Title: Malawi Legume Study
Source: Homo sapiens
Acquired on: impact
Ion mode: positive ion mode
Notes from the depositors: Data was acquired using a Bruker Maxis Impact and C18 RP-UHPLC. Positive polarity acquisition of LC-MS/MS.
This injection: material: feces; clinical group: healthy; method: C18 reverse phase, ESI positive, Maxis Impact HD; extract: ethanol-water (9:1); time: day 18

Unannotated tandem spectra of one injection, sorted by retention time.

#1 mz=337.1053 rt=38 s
- 337.1046 -- 100
- 86.0970 -- 12
- 132.1029 -- 10
- 124.0742 -- 8
- 285.0906 -- 7
- 278.0735 -- 7
- 289.0531 -- 6
- 102.0553 -- 6
- 298.3072 -- 6
- 333.8576 -- 6
- 239.1295 -- 6
- 208.0487 -- 6
- 284.0538 -- 6
- 270.9621 -- 5
- 186.0331 -- 5
- 257.2478 -- 5
- 317.0280 -- 5
- 153.0335 -- 5
- 252.0957 -- 5
- 273.1665 -- 5
- 314.2097 -- 5
- 331.9665 -- 4

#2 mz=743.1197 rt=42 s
- 622.0300 -- 100
- 122.0961 -- 28
- 644.0153 -- 10
- 105.0669 -- 10
- 413.9742 -- 10
- 393.9753 -- 10
- 123.1030 -- 9
- 243.9423 -- 9
- 540.0051 -- 9
- 623.0134 -- 9
- 623.0413 -- 7
- 624.0325 -- 7
- 558.0272 -- 6
- 542.0095 -- 6
- 602.0520 -- 6
- 359.0368 -- 5
- 565.0372 -- 5
- 576.9999 -- 5
- 623.4572 -- 5
- 622.3439 -- 5
- 549.1831 -- 4
- 641.6854 -- 4

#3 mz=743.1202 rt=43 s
- 622.0275 -- 100
- 122.0964 -- 43
- 105.0683 -- 11
- 644.0309 -- 11
- 123.0984 -- 11
- 623.0237 -- 9
- 621.9576 -- 9
- 393.9687 -- 6
- 620.1775 -- 6
- 540.0065 -- 5
- 546.2991 -- 5
- 541.0166 -- 5
- 289.9454 -- 5
- 164.9981 -- 4
- 177.0637 -- 4
- 483.0037 -- 4
- 475.9731 -- 4
- 624.0496 -- 4
- 643.9871 -- 4
- 413.9795 -- 4
- 558.0284 -- 4
- 497.5326 -- 4

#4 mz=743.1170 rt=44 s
- 622.0297 -- 100
- 122.0962 -- 53
- 623.0294 -- 14
- 644.0070 -- 11
- 123.1008 -- 7
- 540.0082 -- 6
- 455.9854 -- 6
- 122.0669 -- 5
- 477.9919 -- 5
- 667.9380 -- 4
- 485.2522 -- 4
- 714.4991 -- 4
- 468.8686 -- 4
- 245.9412 -- 3
- 469.3979 -- 3
- 227.9612 -- 3
- 621.9348 -- 3
- 436.3254 -- 3
- 415.9760 -- 3
- 549.6876 -- 3
- 641.5062 -- 3
- 705.9442 -- 3

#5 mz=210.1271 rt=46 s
- 120.0823 -- 100
- 210.1311 -- 60
- 145.1062 -- 49
- 174.0364 -- 49
- 193.1313 -- 42
- 164.0598 -- 41
- 111.1156 -- 40
- 159.1156 -- 37
- 84.9607 -- 36
- 191.0650 -- 36
- 191.0199 -- 35
- 168.9530 -- 32
- 128.9867 -- 29
- 83.0629 -- 28
- 137.0526 -- 28
- 175.1122 -- 28
- 121.0201 -- 27
- 137.0186 -- 27
- 150.8996 -- 26
- 129.0964 -- 21

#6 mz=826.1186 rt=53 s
- 622.0277 -- 100
- 188.0737 -- 39
- 205.0952 -- 29
- 514.5848 -- 12
- 289.1792 -- 10
- 203.0554 -- 10
- 624.0411 -- 9
- 547.0335 -- 9
- 254.9272 -- 8
- 416.5000 -- 8
- 540.0094 -- 8
- 621.9630 -- 8
- 549.0952 -- 8
- 636.3492 -- 8
- 623.0308 -- 7
- 690.1239 -- 7
- 799.1027 -- 7
- 458.4715 -- 7
- 477.8649 -- 7
- 310.9040 -- 7
- 546.8595 -- 7
- 455.9908 -- 7

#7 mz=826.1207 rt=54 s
- 622.0288 -- 100
- 205.0981 -- 25
- 621.9756 -- 13
- 624.0344 -- 9
- 206.0965 -- 9
- 188.0668 -- 9
- 558.0210 -- 8
- 540.0165 -- 8
- 243.9389 -- 7
- 623.0309 -- 7
- 477.9923 -- 7
- 274.9384 -- 6
- 150.8972 -- 5
- 289.9386 -- 5
- 393.9654 -- 5
- 146.0580 -- 4
- 437.9129 -- 4
- 522.2701 -- 4
- 340.0582 -- 4
- 203.0497 -- 4
- 521.9758 -- 4
- 338.9135 -- 4

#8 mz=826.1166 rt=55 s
- 622.0309 -- 100
- 188.0681 -- 18
- 205.0982 -- 18
- 623.0347 -- 14
- 540.0096 -- 12
- 146.0584 -- 10
- 203.0515 -- 7
- 476.0009 -- 6
- 395.9549 -- 5
- 287.9512 -- 5
- 373.9731 -- 4
- 663.5244 -- 4
- 503.5617 -- 4
- 411.9506 -- 4
- 362.4237 -- 4
- 595.9791 -- 4
- 475.8419 -- 3
- 435.9501 -- 3
- 439.5209 -- 3
- 644.0236 -- 3
- 353.8273 -- 3
- 727.4210 -- 3

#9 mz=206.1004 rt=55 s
- 188.0706 -- 100
- 146.0602 -- 45
- 189.0736 -- 15
- 118.0640 -- 12
- 144.0810 -- 10
- 159.0905 -- 7
- 132.0799 -- 6
- 147.0626 -- 5
- 143.0716 -- 4
- 115.0546 -- 3
- 142.0666 -- 3
- 130.0652 -- 3
- 170.0632 -- 3
- 119.0679 -- 2

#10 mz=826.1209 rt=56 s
- 622.0312 -- 100
- 188.0709 -- 32
- 205.0945 -- 26
- 623.0322 -- 20
- 206.0993 -- 8
- 146.0583 -- 8
- 189.0730 -- 7
- 539.9905 -- 6
- 203.0526 -- 4
- 624.0198 -- 4
- 188.0403 -- 3
- 475.9881 -- 3
- 738.0456 -- 3
- 757.4258 -- 3
- 761.7067 -- 3
- 721.9827 -- 3
- 515.9943 -- 3
- 678.9750 -- 3
- 426.0185 -- 3
- 622.3132 -- 3
- 739.0408 -- 3
- 351.9612 -- 3

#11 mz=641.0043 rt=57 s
- 641.0084 -- 100
- 602.0165 -- 46
- 191.9651 -- 38
- 579.9638 -- 38
- 326.1253 -- 37
- 475.9874 -- 37
- 164.9857 -- 36
- 534.4301 -- 35
- 553.6895 -- 35
- 125.9908 -- 32
- 399.7068 -- 32
- 246.9486 -- 31
- 555.0784 -- 31
- 310.2122 -- 30
- 521.3741 -- 30
- 248.0889 -- 29
- 318.9058 -- 29
- 563.1531 -- 29
- 603.0058 -- 29
- 546.9254 -- 27
- 606.1179 -- 27
- 311.0002 -- 26

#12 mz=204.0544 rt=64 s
- 188.0713 -- 100
- 146.0601 -- 46
- 118.0673 -- 22
- 144.0825 -- 17
- 170.0599 -- 15
- 142.0693 -- 10
- 115.0580 -- 8
- 159.0937 -- 7
- 98.9676 -- 7
- 164.0801 -- 7
- 143.0737 -- 6
- 152.9516 -- 6
- 161.9965 -- 6
- 158.0084 -- 6
- 164.9834 -- 6
- 181.0373 -- 5
- 163.0228 -- 5
- 195.0021 -- 5
- 110.9757 -- 5
- 128.0444 -- 5
- 132.0732 -- 5
- 178.1099 -- 5

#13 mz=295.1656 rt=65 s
- 136.0611 -- 100
- 119.0346 -- 18
- 295.1679 -- 18
- 243.0736 -- 12
- 103.0222 -- 11
- 264.9805 -- 10
- 124.0733 -- 8
- 85.0268 -- 8
- 86.0978 -- 8
- 182.0746 -- 8
- 204.9254 -- 8
- 182.9526 -- 7
- 243.1591 -- 7
- 250.9376 -- 7
- 124.0382 -- 7
- 168.9477 -- 7
- 259.1163 -- 7
- 250.9773 -- 6
- 287.0578 -- 6
- 256.0896 -- 6
- 247.1366 -- 6
- 285.1752 -- 6

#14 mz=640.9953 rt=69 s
- 602.0250 -- 100
- 640.9905 -- 82
- 525.5611 -- 61
- 583.2255 -- 57
- 373.9125 -- 56
- 531.8973 -- 56
- 440.0374 -- 44
- 603.0413 -- 44
- 189.1640 -- 43
- 538.0147 -- 41
- 594.1772 -- 39
- 154.1529 -- 38
- 437.0163 -- 38
- 499.9953 -- 38
- 538.0733 -- 38
- 334.8321 -- 36
- 391.0847 -- 36
- 331.9999 -- 34
- 340.8700 -- 34
- 382.4330 -- 34
- 420.9678 -- 34
- 272.0889 -- 33

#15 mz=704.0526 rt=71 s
- 644.0082 -- 100
- 645.0085 -- 16
- 602.0255 -- 13
- 242.0222 -- 9
- 535.9410 -- 9
- 517.9993 -- 8
- 376.3349 -- 8
- 685.9571 -- 8
- 280.0202 -- 8
- 486.3153 -- 8
- 608.5043 -- 8
- 661.9879 -- 8
- 327.9592 -- 8
- 492.9426 -- 8
- 432.0815 -- 7
- 448.7854 -- 7
- 531.9698 -- 7
- 132.0362 -- 7
- 394.0072 -- 7
- 685.3305 -- 7
- 641.0059 -- 6
- 269.9447 -- 6

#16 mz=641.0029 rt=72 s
- 602.0210 -- 100
- 273.9357 -- 52
- 538.0288 -- 45
- 571.1579 -- 42
- 343.9996 -- 40
- 294.9359 -- 38
- 303.1496 -- 38
- 280.9391 -- 36
- 588.7497 -- 36
- 490.9902 -- 34
- 632.9776 -- 34
- 227.9260 -- 32
- 281.9323 -- 31
- 424.9328 -- 31
- 492.8767 -- 31
- 536.9072 -- 31
- 215.0183 -- 29
- 264.9759 -- 29
- 377.9631 -- 29
- 269.9377 -- 27
- 348.9551 -- 27
- 453.1889 -- 27

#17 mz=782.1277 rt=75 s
- 161.1089 -- 100
- 144.0807 -- 57
- 622.0231 -- 23
- 144.0506 -- 14
- 145.0594 -- 11
- 484.5428 -- 11
- 666.6696 -- 11
- 453.1847 -- 11
- 473.0959 -- 10
- 586.7930 -- 10
- 285.0572 -- 9
- 446.0326 -- 9
- 748.9562 -- 9
- 538.5729 -- 9
- 391.9026 -- 8
- 564.8773 -- 8
- 574.5273 -- 8
- 355.1788 -- 8
- 532.8536 -- 8
- 547.9601 -- 8
- 643.9876 -- 8
- 557.9864 -- 8

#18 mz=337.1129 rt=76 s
- 271.1033 -- 100
- 200.0240 -- 94
- 131.0179 -- 91
- 130.0713 -- 82
- 307.0172 -- 79
- 291.0562 -- 77
- 186.0996 -- 68
- 335.1267 -- 68
- 233.1466 -- 65
- 267.0544 -- 65
- 335.2166 -- 65
- 245.0964 -- 56
- 186.0887 -- 53
- 269.0824 -- 53
- 329.1981 -- 53
- 316.3280 -- 50
- 319.0085 -- 50
- 325.8058 -- 50

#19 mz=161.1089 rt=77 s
- 144.0796 -- 100
- 139.9803 -- 12
- 117.9735 -- 11
- 114.9726 -- 11
- 136.9536 -- 10
- 141.0415 -- 10
- 147.0570 -- 10
- 113.9621 -- 9
- 145.0808 -- 9
- 149.0345 -- 9
- 137.9597 -- 8
- 117.0695 -- 8
- 161.1098 -- 7
- 143.0737 -- 6
- 122.0154 -- 5

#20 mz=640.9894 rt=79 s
- 637.9881 -- 100
- 339.8236 -- 89
- 489.1697 -- 86
- 518.6653 -- 84
- 622.0396 -- 84
- 298.9364 -- 81
- 481.9391 -- 76
- 529.5634 -- 76
- 189.8806 -- 73
- 519.4596 -- 73
- 483.9398 -- 68
- 512.5261 -- 68
- 472.8868 -- 65
- 602.0236 -- 62
- 160.9161 -- 59
- 410.0397 -- 59
- 580.2231 -- 59
- 540.0090 -- 57
- 579.5995 -- 57
- 232.9182 -- 54
- 438.8565 -- 54
- 478.0866 -- 54

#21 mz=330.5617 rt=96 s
- 282.0300 -- 100
- 162.0534 -- 39
- 149.0580 -- 24
- 208.0575 -- 22
- 229.1585 -- 16
- 254.0340 -- 16
- 300.0385 -- 15
- 228.0578 -- 14
- 236.0407 -- 13
- 144.0426 -- 12
- 190.0503 -- 11
- 238.0336 -- 11
- 238.1425 -- 10
- 210.0460 -- 10
- 256.0504 -- 10
- 188.0084 -- 9
- 182.1222 -- 8
- 227.0348 -- 8
- 236.0256 -- 8
- 220.0274 -- 7
- 224.9365 -- 7
- 209.0708 -- 7

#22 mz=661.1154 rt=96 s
- 453.0620 -- 100
- 471.0728 -- 42
- 246.0091 -- 37
- 282.0285 -- 33
- 264.0176 -- 30
- 454.0727 -- 26
- 300.0329 -- 14
- 453.0119 -- 13
- 327.0512 -- 13
- 452.4521 -- 12
- 472.0338 -- 12
- 202.0098 -- 11
- 269.9360 -- 10
- 472.0650 -- 10
- 237.0343 -- 9
- 360.0580 -- 9
- 455.9919 -- 9
- 457.2902 -- 9
- 558.1368 -- 9
- 471.0268 -- 9
- 472.5406 -- 9
- 273.0239 -- 8

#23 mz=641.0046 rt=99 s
- 602.0212 -- 100
- 508.5446 -- 52
- 641.0043 -- 46
- 252.0162 -- 44
- 366.9731 -- 44
- 446.3846 -- 42
- 576.9826 -- 42
- 580.5239 -- 42
- 575.0569 -- 41
- 331.2358 -- 39
- 460.0683 -- 38
- 210.0908 -- 37
- 384.8486 -- 37
- 454.0972 -- 37
- 540.0021 -- 37
- 544.0710 -- 35
- 620.8563 -- 35
- 374.4542 -- 34
- 539.5876 -- 34
- 639.4350 -- 34
- 380.0351 -- 33
- 382.0196 -- 33

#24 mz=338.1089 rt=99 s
- 338.1076 -- 100
- 130.0667 -- 30
- 282.0320 -- 24
- 256.0363 -- 19
- 314.0900 -- 17
- 300.0560 -- 16
- 238.9443 -- 15
- 261.0632 -- 15
- 162.0583 -- 14
- 220.0992 -- 14
- 276.1397 -- 12
- 176.0608 -- 12
- 195.1367 -- 12
- 235.1139 -- 12
- 249.9599 -- 11
- 266.9436 -- 11
- 211.0590 -- 10
- 296.0161 -- 10
- 308.9713 -- 10
- 166.0851 -- 9

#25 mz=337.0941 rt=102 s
- 130.0634 -- 100
- 166.0908 -- 73
- 213.0103 -- 67
- 109.0993 -- 65
- 245.9240 -- 61
- 132.1027 -- 57
- 294.7482 -- 57
- 164.9667 -- 49
- 241.1116 -- 49
- 254.0374 -- 49
- 198.8831 -- 47
- 160.0285 -- 45
- 211.0636 -- 45
- 210.0462 -- 43
- 264.0622 -- 43
- 335.1701 -- 43
- 311.1541 -- 41
- 206.0900 -- 39
- 331.2191 -- 39
- 138.0549 -- 37
- 268.9419 -- 37
- 323.9090 -- 35

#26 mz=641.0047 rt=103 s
- 641.0109 -- 100
- 416.1169 -- 40
- 428.7115 -- 35
- 602.0514 -- 35
- 546.8855 -- 33
- 510.9394 -- 31
- 542.0138 -- 31
- 410.1135 -- 29
- 442.8766 -- 29
- 376.9849 -- 28
- 486.8843 -- 28
- 579.7714 -- 28
- 292.0546 -- 27
- 565.9990 -- 27
- 459.1563 -- 24
- 523.3968 -- 24
- 577.9531 -- 24
- 504.8076 -- 23
- 501.0615 -- 22
- 513.3981 -- 22
- 354.1244 -- 21
- 496.7245 -- 21

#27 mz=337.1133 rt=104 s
- 331.2220 -- 100
- 335.2474 -- 58
- 151.0970 -- 55
- 145.0967 -- 53
- 251.0526 -- 53
- 243.1672 -- 50
- 248.9902 -- 50
- 321.1141 -- 48
- 176.0312 -- 47
- 173.0881 -- 43
- 299.2059 -- 43
- 120.0819 -- 42
- 283.9291 -- 42
- 130.0611 -- 40
- 163.0561 -- 40
- 304.0750 -- 40
- 313.2077 -- 40
- 329.2366 -- 40
- 275.8829 -- 37
- 187.0719 -- 33
- 163.0180 -- 32
- 195.0733 -- 32

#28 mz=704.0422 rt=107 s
- 644.0095 -- 100
- 602.0292 -- 15
- 572.1525 -- 13
- 357.9297 -- 12
- 293.0006 -- 11
- 525.0661 -- 11
- 412.4493 -- 11
- 548.0060 -- 10
- 634.4265 -- 10
- 207.9761 -- 10
- 517.9525 -- 9
- 288.1805 -- 9
- 338.2164 -- 9
- 557.3774 -- 9
- 327.0477 -- 9
- 521.5107 -- 9
- 478.9281 -- 8
- 414.0499 -- 8
- 457.9839 -- 8
- 540.0085 -- 8
- 586.8768 -- 8
- 212.9163 -- 8

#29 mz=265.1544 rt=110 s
- 177.0558 -- 100
- 265.1568 -- 83
- 145.0269 -- 22
- 248.1289 -- 22
- 178.0565 -- 20
- 115.0839 -- 9
- 117.0325 -- 6
- 149.0618 -- 5
- 166.0865 -- 3
- 84.0462 -- 3
- 219.1436 -- 3
- 145.0053 -- 3
- 89.0840 -- 3
- 175.1136 -- 3
- 179.0599 -- 3
- 176.9037 -- 3
- 228.1350 -- 3
- 86.0972 -- 3
- 188.9927 -- 3
- 151.1249 -- 3
- 151.1444 -- 3
- 242.0989 -- 3

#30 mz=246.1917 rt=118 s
- 86.0958 -- 100
- 199.1787 -- 16
- 132.1077 -- 6
- 198.1393 -- 5
- 201.0071 -- 5
- 176.0492 -- 5
- 163.1108 -- 4
- 237.0223 -- 4
- 165.0012 -- 4
- 225.0738 -- 4
- 227.1758 -- 4
- 228.1972 -- 4
- 112.0853 -- 3
- 189.0012 -- 3
- 235.0059 -- 3
- 199.0495 -- 3
- 205.0176 -- 3
- 207.0306 -- 3

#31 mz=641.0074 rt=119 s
- 602.0189 -- 100
- 641.0139 -- 74
- 319.8933 -- 60
- 560.1841 -- 44
- 464.3894 -- 39
- 531.5421 -- 36
- 406.0182 -- 35
- 455.4254 -- 33
- 225.0038 -- 32
- 582.6916 -- 32
- 541.1328 -- 31
- 561.8201 -- 31
- 119.0537 -- 30
- 523.9696 -- 30
- 270.0988 -- 29
- 300.0655 -- 29
- 311.1296 -- 29
- 539.6509 -- 29
- 578.0350 -- 29
- 393.9776 -- 27
- 465.5438 -- 27
- 599.2566 -- 27

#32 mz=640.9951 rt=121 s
- 641.0040 -- 100
- 582.0151 -- 65
- 506.9654 -- 60
- 602.0118 -- 52
- 617.1246 -- 48
- 267.9397 -- 46
- 442.5166 -- 44
- 603.0269 -- 43
- 498.7208 -- 42
- 432.9990 -- 39
- 327.9973 -- 38
- 546.8344 -- 38
- 466.3506 -- 36
- 622.7620 -- 36
- 622.0359 -- 33
- 333.1574 -- 32
- 228.9722 -- 31
- 239.1012 -- 31
- 175.0296 -- 29
- 309.9550 -- 29
- 396.8789 -- 29
- 332.9381 -- 27

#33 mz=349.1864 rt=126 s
- 349.1825 -- 100
- 173.1314 -- 11
- 317.0231 -- 11
- 328.9952 -- 10
- 263.1346 -- 9
- 99.0720 -- 8
- 143.1165 -- 8
- 232.9266 -- 8
- 136.0796 -- 8
- 162.0118 -- 8
- 245.0417 -- 8
- 285.2190 -- 8
- 201.1331 -- 8
- 128.1040 -- 7
- 201.0423 -- 7
- 249.1154 -- 7
- 257.9877 -- 7
- 303.1252 -- 7
- 198.0766 -- 7
- 264.9511 -- 7
- 229.1236 -- 6
- 322.0924 -- 6

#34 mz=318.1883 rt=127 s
- 175.0868 -- 100
- 110.0697 -- 64
- 259.1203 -- 64
- 157.0844 -- 62
- 86.0988 -- 58
- 188.1099 -- 54
- 238.1104 -- 49
- 316.1974 -- 49
- 222.0468 -- 46
- 76.9744 -- 45
- 172.0840 -- 43
- 124.0915 -- 42
- 144.0278 -- 42
- 242.1663 -- 41
- 256.1760 -- 41
- 313.1422 -- 41
- 161.0971 -- 39
- 162.0212 -- 39
- 187.0726 -- 39
- 136.0746 -- 38
- 155.1220 -- 38
- 143.1163 -- 36

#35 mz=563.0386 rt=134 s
- 293.0135 -- 100
- 294.0197 -- 16
- 271.0322 -- 13
- 311.0211 -- 11
- 295.0150 -- 11
- 363.0098 -- 8
- 499.0602 -- 4
- 337.1044 -- 4
- 528.1484 -- 4
- 514.9002 -- 4
- 293.0598 -- 3
- 252.0800 -- 3
- 483.2245 -- 3
- 429.6665 -- 3
- 293.2070 -- 3
- 313.9771 -- 3
- 310.9789 -- 3
- 354.0898 -- 3
- 344.9962 -- 3
- 464.7261 -- 3
- 534.5862 -- 3
- 538.1310 -- 3

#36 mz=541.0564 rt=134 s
- 271.0324 -- 100
- 156.0125 -- 29
- 272.0339 -- 15
- 273.0266 -- 11
- 157.0125 -- 5
- 92.0505 -- 5
- 84.0465 -- 5
- 108.0442 -- 5
- 233.0720 -- 4
- 269.1387 -- 4
- 407.1893 -- 4
- 431.7020 -- 4
- 526.0097 -- 3
- 413.4765 -- 3
- 399.0728 -- 3
- 512.9476 -- 3
- 360.1929 -- 3
- 396.0294 -- 3
- 400.2374 -- 3
- 457.0739 -- 3
- 347.2063 -- 3
- 410.6566 -- 3

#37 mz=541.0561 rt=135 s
- 271.0331 -- 100
- 156.0120 -- 59
- 272.0349 -- 16
- 108.0479 -- 9
- 273.0241 -- 9
- 157.0149 -- 9
- 215.1480 -- 6
- 363.0161 -- 6
- 270.9816 -- 5
- 385.3615 -- 5
- 499.4531 -- 5
- 487.5507 -- 4
- 108.0215 -- 4
- 187.1106 -- 4
- 221.0638 -- 4
- 374.1744 -- 4
- 420.6666 -- 4
- 443.1321 -- 4
- 461.0336 -- 4
- 492.3502 -- 4
- 334.0569 -- 4
- 350.0936 -- 4

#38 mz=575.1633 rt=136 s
- 293.0139 -- 100
- 305.1334 -- 30
- 306.1401 -- 13
- 271.0285 -- 11
- 338.1362 -- 10
- 497.2084 -- 9
- 572.2498 -- 8
- 555.2266 -- 8
- 440.2187 -- 8
- 513.9550 -- 8
- 170.0634 -- 8
- 322.1743 -- 8
- 199.1431 -- 7
- 238.0368 -- 7
- 294.0197 -- 7
- 436.5308 -- 7
- 471.1366 -- 7
- 241.0402 -- 7
- 326.9822 -- 7
- 145.0548 -- 7
- 349.9103 -- 7
- 308.0534 -- 6

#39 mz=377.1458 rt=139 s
- 377.1488 -- 100
- 243.0893 -- 44
- 137.0602 -- 18
- 217.0721 -- 9
- 244.0995 -- 8
- 172.0836 -- 8
- 120.0784 -- 6
- 245.0919 -- 6
- 133.9839 -- 5
- 359.1386 -- 5
- 167.0137 -- 5
- 184.1270 -- 5
- 200.0725 -- 5
- 216.0808 -- 5
- 350.7102 -- 5
- 138.0633 -- 5
- 270.8637 -- 5
- 120.0635 -- 5
- 130.0668 -- 5
- 150.0563 -- 5
- 201.1235 -- 5
- 129.1029 -- 4

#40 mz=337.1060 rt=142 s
- 337.1069 -- 100
- 173.1279 -- 24
- 171.1137 -- 17
- 166.0868 -- 9
- 129.1036 -- 9
- 110.0726 -- 7
- 183.1393 -- 6
- 201.1257 -- 6
- 149.0158 -- 6
- 285.1165 -- 5
- 300.0822 -- 5
- 162.0960 -- 5
- 252.1109 -- 5
- 275.0886 -- 5
- 305.6659 -- 5
- 259.0379 -- 5
- 331.2163 -- 5
- 84.0459 -- 5
- 115.0498 -- 5
- 143.1149 -- 5
- 196.0375 -- 5
- 221.0782 -- 5

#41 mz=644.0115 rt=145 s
- 644.0096 -- 100
- 602.0136 -- 10
- 587.1426 -- 9
- 474.7148 -- 9
- 500.8740 -- 8
- 477.3137 -- 8
- 495.5641 -- 7
- 521.8308 -- 7
- 354.1195 -- 7
- 641.3004 -- 7
- 193.0343 -- 7
- 590.0609 -- 7
- 557.0209 -- 6
- 442.1739 -- 6
- 508.0945 -- 6
- 243.0847 -- 6
- 272.9111 -- 6
- 343.0356 -- 6
- 641.0129 -- 6
- 228.0824 -- 6
- 460.0901 -- 6
- 528.2926 -- 6

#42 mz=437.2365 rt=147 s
- 437.2356 -- 100
- 230.1180 -- 11
- 435.6845 -- 9
- 83.0185 -- 8
- 322.7021 -- 8
- 101.0691 -- 8
- 104.0362 -- 8
- 379.9400 -- 7
- 132.0819 -- 7
- 307.6650 -- 7
- 331.2086 -- 7
- 179.9949 -- 6
- 217.0392 -- 6
- 296.1738 -- 6
- 297.1045 -- 6
- 300.0118 -- 6
- 320.8816 -- 6
- 322.1569 -- 6
- 345.1684 -- 6
- 414.8387 -- 6
- 89.0602 -- 6
- 337.1093 -- 6

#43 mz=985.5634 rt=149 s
- 493.2796 -- 100
- 494.2798 -- 43
- 622.0309 -- 20
- 495.2914 -- 12
- 617.9066 -- 10
- 266.1028 -- 9
- 496.2924 -- 9
- 566.0507 -- 8
- 381.7344 -- 8
- 602.4138 -- 8
- 795.4705 -- 8
- 199.1697 -- 7
- 229.9195 -- 7
- 525.5397 -- 7
- 889.0676 -- 7
- 768.7451 -- 6
- 825.3698 -- 6
- 265.0851 -- 6
- 542.1970 -- 6
- 765.3889 -- 6
- 788.0092 -- 6
- 198.1677 -- 6

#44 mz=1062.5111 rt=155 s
- 1062.5089 -- 100
- 784.3837 -- 49
- 487.1748 -- 22
- 685.3063 -- 21
- 668.2735 -- 21
- 279.1399 -- 20
- 785.3915 -- 16
- 400.1832 -- 15
- 416.1414 -- 14
- 686.3093 -- 13
- 586.2273 -- 13
- 756.3889 -- 13
- 172.0746 -- 12
- 470.1549 -- 12
- 444.2110 -- 12
- 463.1551 -- 12
- 669.2924 -- 11
- 513.9628 -- 11
- 503.0698 -- 10
- 763.1441 -- 10
- 488.1814 -- 10
- 159.0725 -- 9

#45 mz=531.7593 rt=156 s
- 279.1346 -- 100
- 280.1429 -- 17
- 187.0697 -- 11
- 203.1083 -- 11
- 318.0016 -- 9
- 242.0756 -- 9
- 473.2472 -- 9
- 470.1755 -- 8
- 256.0982 -- 8
- 201.1242 -- 8
- 87.0927 -- 8
- 319.1057 -- 8
- 414.0940 -- 8
- 430.0642 -- 8
- 230.1139 -- 7
- 245.0823 -- 7
- 247.1084 -- 7
- 183.0339 -- 7
- 103.0492 -- 7
- 502.1388 -- 7
- 335.0956 -- 6
- 176.9390 -- 6

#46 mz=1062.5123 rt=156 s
- 1062.5120 -- 100
- 784.3851 -- 59
- 685.3117 -- 35
- 400.1837 -- 26
- 416.1351 -- 19
- 614.2745 -- 16
- 598.2733 -- 14
- 767.3612 -- 14
- 589.8289 -- 13
- 686.3176 -- 13
- 785.3902 -- 13
- 431.0836 -- 12
- 668.2803 -- 12
- 170.1024 -- 12
- 487.1839 -- 12
- 401.2031 -- 11
- 186.1243 -- 11
- 279.1337 -- 11
- 751.9997 -- 10
- 991.6687 -- 10
- 382.1743 -- 10
- 456.1886 -- 10

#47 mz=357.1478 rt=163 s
- 357.1472 -- 100
- 255.0751 -- 11
- 307.0890 -- 8
- 222.1278 -- 7
- 227.0797 -- 7
- 200.7771 -- 7
- 350.1545 -- 7
- 179.1046 -- 7
- 86.0972 -- 6
- 318.0932 -- 6
- 160.1352 -- 6
- 215.1041 -- 6
- 186.1047 -- 6
- 254.1736 -- 6
- 292.8935 -- 6
- 321.0746 -- 6
- 306.1421 -- 5
- 310.1588 -- 5
- 215.9762 -- 5
- 336.0520 -- 5
- 338.8924 -- 5
- 180.0733 -- 5

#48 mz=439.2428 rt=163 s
- 147.0434 -- 100
- 204.1038 -- 60
- 292.2003 -- 51
- 439.2441 -- 43
- 201.0538 -- 19
- 203.1220 -- 16
- 119.0531 -- 14
- 256.0633 -- 12
- 293.2072 -- 11
- 323.0869 -- 10
- 275.1718 -- 9
- 275.2001 -- 8
- 294.2208 -- 7
- 324.0978 -- 7
- 422.1546 -- 7
- 423.2291 -- 7
- 274.1942 -- 6
- 148.0474 -- 6
- 218.1153 -- 6
- 295.2192 -- 5
- 119.0138 -- 5
- 206.1150 -- 4

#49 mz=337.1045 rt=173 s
- 337.1067 -- 100
- 238.0360 -- 12
- 331.2159 -- 12
- 86.0959 -- 11
- 263.0783 -- 8
- 131.0434 -- 8
- 171.1134 -- 7
- 249.1201 -- 7
- 333.6662 -- 7
- 260.1071 -- 6
- 173.0092 -- 6
- 325.1038 -- 6
- 180.0952 -- 6
- 288.0342 -- 6
- 312.0499 -- 6
- 219.0717 -- 6
- 273.0270 -- 6
- 294.8065 -- 6
- 316.1145 -- 6
- 282.1536 -- 6
- 320.1307 -- 6
- 328.1368 -- 6

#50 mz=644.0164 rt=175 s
- 644.0125 -- 100
- 602.0286 -- 14
- 463.5163 -- 7
- 641.3045 -- 6
- 437.8743 -- 6
- 572.3464 -- 6
- 292.1598 -- 6
- 585.1766 -- 6
- 92.8670 -- 6
- 433.8735 -- 6
- 283.1280 -- 5
- 497.3378 -- 5
- 577.1485 -- 5
- 584.5897 -- 5
- 453.5386 -- 5
- 328.9926 -- 5
- 515.9653 -- 5
- 358.7649 -- 5
- 386.9598 -- 5
- 483.5685 -- 5
- 585.1328 -- 5
- 429.0216 -- 5

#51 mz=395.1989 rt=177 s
- 271.1212 -- 100
- 395.1994 -- 85
- 212.1061 -- 34
- 278.1055 -- 17
- 164.1168 -- 15
- 221.0199 -- 15
- 226.1250 -- 13
- 166.0578 -- 12
- 383.1117 -- 12
- 102.0571 -- 11
- 341.2501 -- 11
- 210.0892 -- 11
- 225.0998 -- 11
- 158.9961 -- 10
- 272.1336 -- 10
- 219.1465 -- 10
- 246.0746 -- 10
- 279.0801 -- 10
- 190.9512 -- 10
- 207.9380 -- 10
- 227.1291 -- 10
- 368.9097 -- 10

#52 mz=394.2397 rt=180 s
- 229.1549 -- 100
- 394.2397 -- 83
- 328.6964 -- 36
- 314.6950 -- 23
- 325.2226 -- 22
- 129.1066 -- 21
- 350.7238 -- 18
- 230.1583 -- 16
- 329.1816 -- 15
- 329.6907 -- 15
- 313.1858 -- 14
- 120.0841 -- 14
- 226.1194 -- 14
- 157.0993 -- 14
- 280.1704 -- 14
- 226.1533 -- 13
- 272.1353 -- 13
- 212.1124 -- 13
- 271.1210 -- 12
- 348.0064 -- 12
- 371.2424 -- 12
- 183.1513 -- 12

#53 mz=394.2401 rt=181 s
- 394.2429 -- 100
- 229.1564 -- 79
- 271.1222 -- 59
- 328.7000 -- 46
- 120.0827 -- 44
- 272.1281 -- 32
- 329.1905 -- 30
- 350.7176 -- 24
- 129.1041 -- 20
- 84.0818 -- 19
- 223.1531 -- 17
- 226.1233 -- 16
- 200.1795 -- 16
- 348.2269 -- 15
- 229.1067 -- 14
- 315.2034 -- 14
- 181.1369 -- 13
- 337.1108 -- 13
- 226.1576 -- 13
- 230.1608 -- 12
- 185.0952 -- 12
- 348.2471 -- 12

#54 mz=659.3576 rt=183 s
- 659.3558 -- 100
- 229.1539 -- 36
- 157.0610 -- 27
- 246.1084 -- 13
- 230.1584 -- 11
- 618.2708 -- 11
- 333.1427 -- 11
- 147.0759 -- 10
- 175.0743 -- 10
- 641.0330 -- 8
- 228.1007 -- 8
- 656.3968 -- 8
- 129.1032 -- 8
- 657.3765 -- 7
- 149.0662 -- 7
- 313.2019 -- 7
- 337.1058 -- 7
- 559.3201 -- 7
- 405.0038 -- 7
- 618.3050 -- 7
- 315.1239 -- 7
- 295.1486 -- 6

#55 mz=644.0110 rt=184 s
- 644.0120 -- 100
- 641.5088 -- 16
- 153.0577 -- 12
- 641.3347 -- 11
- 303.1675 -- 10
- 599.9503 -- 10
- 642.2451 -- 10
- 642.2969 -- 9
- 286.1466 -- 9
- 444.0927 -- 9
- 489.5436 -- 8
- 603.0482 -- 8
- 150.0681 -- 8
- 568.3539 -- 8
- 427.2954 -- 8
- 449.0579 -- 8
- 489.0821 -- 7
- 612.3439 -- 7
- 457.9625 -- 7
- 640.9745 -- 7
- 387.7100 -- 7
- 417.0820 -- 7

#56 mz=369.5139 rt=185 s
- 348.9930 -- 100
- 86.0977 -- 95
- 348.0753 -- 91
- 285.0856 -- 84
- 330.1532 -- 76
- 229.9239 -- 75
- 337.1512 -- 75
- 251.1445 -- 69
- 338.3070 -- 69
- 175.1219 -- 62
- 347.9990 -- 62
- 342.0249 -- 60
- 351.0267 -- 60
- 351.4223 -- 60
- 285.9665 -- 58
- 95.0596 -- 56
- 290.9376 -- 56
- 362.2365 -- 56
- 238.1584 -- 55
- 350.6844 -- 55
- 295.2003 -- 53
- 309.1631 -- 53

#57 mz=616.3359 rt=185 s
- 393.9706 -- 100
- 540.0024 -- 100
- 245.9389 -- 100
- 287.9473 -- 83
- 616.3412 -- 75
- 212.9180 -- 73
- 247.9321 -- 60
- 475.9895 -- 59
- 243.9422 -- 49
- 477.9953 -- 49
- 558.0169 -- 46
- 246.9207 -- 45
- 351.9631 -- 45
- 290.9313 -- 45
- 331.9557 -- 43
- 289.9398 -- 40
- 229.1570 -- 35
- 311.9493 -- 35
- 267.9398 -- 33
- 413.9822 -- 33
- 228.9187 -- 32
- 269.9433 -- 31

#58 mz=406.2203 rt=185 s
- 406.2191 -- 100
- 104.0536 -- 15
- 403.7076 -- 14
- 377.1597 -- 12
- 110.0733 -- 11
- 133.0860 -- 11
- 370.1069 -- 11
- 360.9185 -- 10
- 339.2172 -- 10
- 279.0425 -- 10
- 177.1108 -- 9
- 268.9752 -- 8
- 270.9726 -- 8
- 357.2354 -- 8
- 275.1753 -- 8
- 345.1056 -- 8
- 185.1673 -- 8
- 189.0947 -- 8
- 207.1180 -- 7
- 403.2005 -- 7
- 106.9711 -- 7
- 190.1287 -- 7

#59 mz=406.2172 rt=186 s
- 406.2177 -- 100
- 403.7126 -- 12
- 177.1098 -- 6
- 395.7326 -- 6
- 395.2337 -- 5
- 188.1103 -- 5
- 144.0774 -- 5
- 254.1527 -- 5
- 368.8524 -- 5
- 255.1194 -- 4
- 166.0898 -- 4
- 223.0451 -- 4
- 370.1687 -- 4
- 328.2231 -- 4
- 353.2523 -- 4
- 397.7570 -- 4
- 339.2283 -- 3
- 340.2488 -- 3
- 274.1724 -- 3
- 89.0635 -- 3
- 132.1015 -- 3
- 208.0772 -- 3

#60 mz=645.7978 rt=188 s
- 644.0121 -- 100
- 622.0241 -- 12
- 535.2549 -- 10
- 418.6968 -- 7
- 474.3043 -- 7
- 570.9940 -- 7
- 390.0060 -- 7
- 456.4782 -- 7
- 293.1133 -- 7
- 499.2117 -- 7
- 319.2064 -- 7
- 397.0704 -- 7
- 463.7358 -- 7
- 577.3849 -- 7
- 137.0832 -- 6
- 334.8961 -- 6
- 129.1064 -- 6
- 136.0767 -- 6
- 366.1400 -- 6
- 643.3718 -- 6
- 237.0056 -- 6
- 643.9343 -- 6
